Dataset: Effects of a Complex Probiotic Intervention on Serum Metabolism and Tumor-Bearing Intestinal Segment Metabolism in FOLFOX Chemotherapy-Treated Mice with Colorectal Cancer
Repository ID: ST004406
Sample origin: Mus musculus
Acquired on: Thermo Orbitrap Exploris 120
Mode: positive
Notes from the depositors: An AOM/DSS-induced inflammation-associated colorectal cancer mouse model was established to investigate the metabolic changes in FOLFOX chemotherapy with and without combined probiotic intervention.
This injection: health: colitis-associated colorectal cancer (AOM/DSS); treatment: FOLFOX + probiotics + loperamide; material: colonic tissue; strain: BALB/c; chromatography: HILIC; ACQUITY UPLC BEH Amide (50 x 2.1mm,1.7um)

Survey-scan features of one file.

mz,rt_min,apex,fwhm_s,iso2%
168.065,0.64,7.0e5,14,-
714.543,0.64,6.1e5,9,-
83.838,0.64,4.8e5,6,-
85.395,0.64,4.8e5,6,-
150.055,0.64,4.8e5,21,-
87.736,0.64,4.7e5,7,-
83.068,0.64,4.6e5,7,-
696.494,0.64,4.6e5,9,-
715.545,0.64,4.6e5,2,-
81.618,0.64,4.2e5,4,-
85.171,0.64,2.4e5,7,-
84.844,0.64,2.3e5,7,-
81.507,0.65,2.7e6,2,-
728.558,0.65,1.8e6,7,-
84.062,0.65,1.7e6,3,-
81.171,0.65,1.5e6,3,-
84.733,0.65,1.3e6,7,-
184.073,0.65,1.2e6,13,-
82.957,0.65,1.1e6,7,-
800.548,0.65,8.2e5,10,-
284.331,0.65,5.8e5,5,-
794.508,0.65,5.4e5,11,-
82.844,0.65,3.4e5,7,-
190.148,0.65,3.2e5,7,-
785.082,0.65,3.0e5,7,-
85.843,0.65,2.9e5,7,-
85.507,0.65,2.9e5,4,-
79.618,0.65,1.6e5,5,-
368.352,0.66,2.4e6,5,-
698.509,0.66,4.4e5,7,-
608.383,0.66,3.4e5,4,-
342.336,0.67,2.2e6,5,-
700.526,0.67,2.1e6,7,-
366.336,0.67,1.1e6,4,-
721.592,0.67,1.1e6,10,-
733.470,0.67,6.7e5,7,-
79.842,0.67,6.6e5,9,-
82.953,0.67,5.5e5,8,-
189.644,0.67,3.2e5,7,-
302.305,0.67,2.8e5,9,-
652.411,0.67,2.7e5,6,-
720.494,0.67,2.2e5,7,-
728.520,0.68,2.0e6,9,-
738.506,0.68,2.0e6,8,-
717.562,0.68,1.7e6,8,-
730.568,0.68,1.6e6,9,-
340.320,0.68,1.3e6,5,-
752.519,0.68,1.1e6,7,-
675.516,0.68,6.8e5,6,-
256.299,0.68,5.7e5,5,-
390.336,0.68,2.9e5,4,-
688.525,0.68,2.5e5,7,-
84.947,0.68,2.3e5,5,-
801.545,0.68,2.3e5,4,-
783.068,0.68,1.9e5,10,-
702.542,0.69,2.8e6,9,-
82.729,0.69,4.9e5,9,-
771.067,0.69,3.7e5,9,-
784.077,0.69,3.3e5,7,-
82.281,0.69,2.4e5,8,-
83.064,0.69,2.3e5,7,-
82.840,0.69,2.1e5,7,-
82.505,0.69,2.0e5,8,-
690.542,0.70,1.9e6,8,-
702.506,0.70,1.1e6,9,-
726.503,0.70,5.7e5,7,-
184.206,0.70,5.2e5,5,-
757.052,0.70,4.9e5,5,-
372.243,0.70,3.7e5,4,-
770.060,0.70,3.6e5,5,-
80.062,0.70,2.7e5,8,-
183.140,0.70,2.4e5,9,-
81.842,0.70,1.9e5,8,-
338.305,0.70,1.6e5,3,-
81.619,0.71,2.2e6,9,-
81.171,0.71,2.0e6,6,-
732.467,0.71,1.4e6,8,-
674.511,0.71,1.2e6,7,-
81.731,0.71,9.6e5,8,-
228.268,0.71,7.7e5,5,-
312.289,0.71,6.7e5,4,-
758.061,0.71,5.7e5,7,-
768.495,0.71,5.1e5,11,-
300.191,0.71,4.9e5,7,-
761.658,0.71,4.9e5,4,-
676.525,0.71,4.8e5,9,-
753.523,0.71,4.0e5,9,-
79.953,0.71,2.9e5,7,-
208.154,0.71,1.9e5,5,-
754.476,0.71,1.8e5,10,-
732.621,0.72,9.7e5,9,-
78.281,0.72,9.2e5,8,-
78.616,0.72,6.6e5,7,-
78.392,0.72,3.6e5,8,-
79.614,0.72,3.5e5,9,-
113.071,0.72,3.3e5,10,-
707.571,0.72,3.2e5,3,-
696.437,0.72,2.4e5,4,-
744.045,0.72,2.3e5,5,-
827.597,0.72,2.3e5,10,-
339.289,0.72,2.1e5,12,-
714.506,0.73,1.9e6,9,-
78.505,0.73,1.6e6,6,-
99.055,0.73,4.7e5,28,-
703.509,0.73,4.4e5,9,-
79.838,0.73,4.1e5,9,-
381.188,0.73,3.3e5,7,-
163.042,0.73,2.6e5,6,-
690.505,0.75,2.7e6,9,-
692.520,0.75,1.7e6,8,-
540.446,0.75,2.9e5,57,-
242.113,0.75,2.4e5,5,-
214.253,0.75,1.7e5,4,-
207.097,0.76,1.7e6,5,-
226.180,0.76,1.6e6,3,-
688.490,0.76,1.5e6,9,-
244.190,0.76,1.1e6,3,-
676.490,0.76,4.4e5,8,-
664.527,0.76,4.2e5,7,-
140.082,0.76,4.2e5,5,-
712.490,0.76,2.5e5,8,-
189.087,0.76,2.3e5,5,-
180.174,0.76,2.2e5,3,-
198.185,0.76,2.0e5,4,-
750.595,0.76,2.0e5,9,-
130.086,0.76,1.7e5,22,-
108.055,0.77,1.5e6,6,-
177.087,0.77,1.3e6,5,-
217.118,0.77,9.5e5,4,-
170.081,0.77,3.9e5,13,-
159.076,0.77,3.8e5,5,-
337.237,0.77,3.5e5,7,-
120.065,0.77,1.7e5,17,-
706.456,0.77,1.6e5,4,-
251.077,0.78,1.3e6,5,-
270.315,0.78,7.7e5,7,-
693.524,0.78,6.3e5,9,-
167.092,0.78,4.8e5,5,-
529.529,0.78,3.7e5,5,-
90.091,0.78,3.5e5,32,-
246.133,0.78,2.2e5,7,-
166.050,0.79,9.6e5,7,-
826.596,0.79,4.4e5,10,-
800.578,0.79,4.4e5,11,-
218.092,0.79,2.6e5,20,-
482.405,0.79,2.5e5,37,-
187.107,0.79,2.2e5,5,-
628.194,0.79,1.9e5,13,-
648.459,0.79,1.8e5,8,-
680.513,0.80,3.3e5,9,-
248.114,0.80,2.4e5,4,-
100.112,0.80,2.1e5,23,-
650.475,0.80,2.0e5,8,-
274.274,0.81,1.4e6,20,-
232.129,0.81,8.4e5,5,-
214.118,0.81,6.0e5,5,-
511.302,0.81,5.9e5,12,-
97.076,0.81,5.0e5,31,-
346.331,0.81,3.7e5,5,-
320.294,0.81,3.7e5,5,-
215.102,0.81,3.3e5,6,-
246.069,0.81,2.3e5,17,-
828.606,0.81,1.8e5,11,-
88.112,0.82,2.1e6,32,-
242.284,0.82,1.3e6,7,-
169.076,0.82,1.1e6,25,-
282.119,0.82,6.6e5,5,-
513.318,0.82,4.4e5,9,-
296.233,0.82,4.4e5,15,-
286.310,0.82,4.3e5,11,-
400.305,0.82,3.5e5,7,-
452.221,0.82,3.5e5,9,-
281.095,0.82,3.1e5,9,-
310.248,0.82,2.9e5,11,-
99.092,0.82,2.5e5,24,-
282.217,0.82,2.5e5,19,-
152.070,0.82,1.9e5,23,-
267.108,0.82,1.8e5,3,-
108.055,0.83,1.7e6,21,-
189.066,0.83,1.5e6,23,-
173.071,0.83,1.0e6,25,-
200.237,0.83,6.8e5,7,-
802.593,0.83,4.2e5,11,-
167.081,0.83,3.2e5,23,-
509.288,0.83,2.7e5,15,-
801.583,0.83,2.4e5,11,-
497.279,0.84,5.2e5,9,-
248.124,0.84,3.5e5,5,-
162.055,0.84,2.9e5,23,-
775.565,0.84,2.4e5,15,-
804.608,0.84,2.3e5,11,-
284.294,0.84,2.1e5,10,-
495.306,0.84,2.1e5,7,-
444.331,0.84,1.8e5,3,-
165.051,0.86,1.7e6,22,-
145.072,0.86,6.4e5,4,-
199.080,0.86,6.1e5,5,-
367.172,0.86,5.9e5,7,-
416.300,0.86,4.4e5,10,-
88.076,0.86,4.2e5,23,-
